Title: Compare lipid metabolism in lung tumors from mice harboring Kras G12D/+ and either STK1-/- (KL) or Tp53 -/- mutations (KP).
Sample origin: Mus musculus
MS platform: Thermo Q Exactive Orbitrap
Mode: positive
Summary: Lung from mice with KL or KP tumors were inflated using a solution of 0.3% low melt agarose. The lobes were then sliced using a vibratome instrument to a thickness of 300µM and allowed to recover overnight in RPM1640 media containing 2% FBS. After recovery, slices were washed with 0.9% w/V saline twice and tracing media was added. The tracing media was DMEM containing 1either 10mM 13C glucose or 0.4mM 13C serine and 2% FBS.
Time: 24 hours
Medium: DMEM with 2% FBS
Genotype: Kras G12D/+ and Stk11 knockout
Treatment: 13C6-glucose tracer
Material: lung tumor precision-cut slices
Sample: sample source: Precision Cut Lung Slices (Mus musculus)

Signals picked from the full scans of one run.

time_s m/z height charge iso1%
761 788.544 9.0e5 - -
761 1552.112 1.5e6 1 87
761 1588.169 1.2e6 1 116
761 847.641 1.1e6 - -
761 1459.126 9.4e5 - -
762 566.551 1.1e7 1 42
762 524.540 4.3e6 1 38
762 798.541 3.0e6 1 51
762 1500.173 2.0e6 1 59
762 1608.231 1.1e6 1 101
762 1508.200 5.9e6 1 108
762 1559.218 4.1e6 1 62
762 1483.186 4.0e6 1 54
762 665.514 3.9e6 - -
762 647.504 1.5e6 1 55
762 1513.218 1.1e6 - -
762 1464.136 1.1e6 - -
762 1494.147 1.0e6 1 84
763 824.616 7.9e6 - -
763 772.634 5.5e6 - -
763 1574.212 2.4e6 1 84
763 650.513 1.9e6 1 50
763 1491.154 1.5e6 - -
763 1466.150 1.5e6 1 66
763 1572.190 1.2e6 1 76
763 1578.225 1.1e6 - -
763 687.496 1.0e6 - -
763 690.506 9.0e5 - -
763 723.564 3.4e6 1 51
763 668.524 3.4e6 1 48
763 1538.153 3.0e6 1 100
763 1134.788 3.0e6 1 50
763 792.701 1.5e6 - -
764 768.620 9.5e6 - -
764 776.647 8.6e6 - -
764 773.638 5.4e6 - -
764 787.684 3.0e6 1 73
764 1496.162 2.8e6 - -
764 1529.116 2.2e6 1 100
764 666.518 1.8e6 - -
765 777.651 9.5e6 1 62
765 774.642 8.6e6 - -
765 720.556 7.9e6 1 35
765 1482.182 4.3e6 - -
765 825.620 4.2e6 - -
765 789.691 3.6e6 - -
765 1512.214 2.1e6 - -
765 1507.128 1.8e6 - -
765 827.627 1.1e6 - -
765 775.644 9.1e6 - -
765 771.630 5.8e6 - -
765 1504.111 5.2e6 1 102
765 793.704 2.4e6 - -
765 1582.214 1.5e6 1 109
765 1548.187 1.4e6 1 97
765 1470.130 9.7e5 - -
765 1538.240 9.0e5 1 128
766 784.583 9.5e6 1 45
766 781.664 4.9e6 1 46
766 802.575 3.1e6 1 48
766 1548.249 9.7e5 - -
766 800.616 9.6e6 1 47
766 1514.153 8.3e6 1 96
766 774.541 5.2e6 1 47
766 755.568 4.9e6 - -
766 1518.169 3.3e6 1 62
766 1497.165 3.0e6 - -
766 1508.135 1.1e6 - -
766 1602.232 1.0e6 - -
766 878.817 9.5e5 - -
767 573.560 6.5e6 1 30
767 550.563 5.8e6 1 32
767 555.477 3.9e6 1 45
767 791.698 3.5e6 - -
767 567.540 3.4e6 - -
767 581.586 2.7e6 1 53
767 1531.129 2.2e6 - -
767 800.557 1.9e6 1 51
767 565.533 1.9e6 - -
767 1481.116 1.9e6 1 62
767 825.647 1.5e6 - -
767 623.535 1.4e6 - -
767 888.708 1.2e6 - -
767 815.696 1.2e6 - -
767 972.735 1.1e6 - -
767 540.529 9.1e6 1 38
767 532.502 8.3e6 - -
767 535.512 7.3e6 - -
767 546.549 7.1e6 1 41
767 644.524 6.4e6 1 34
767 571.553 5.5e6 1 56
767 581.600 5.4e6 1 42
767 569.546 5.2e6 1 54
767 541.483 5.2e6 1 35
767 641.514 4.6e6 1 45
767 531.499 4.0e6 - -
767 575.566 3.6e6 1 46
767 543.539 3.1e6 - -
767 544.493 2.9e6 1 39
767 563.465 2.9e6 1 54
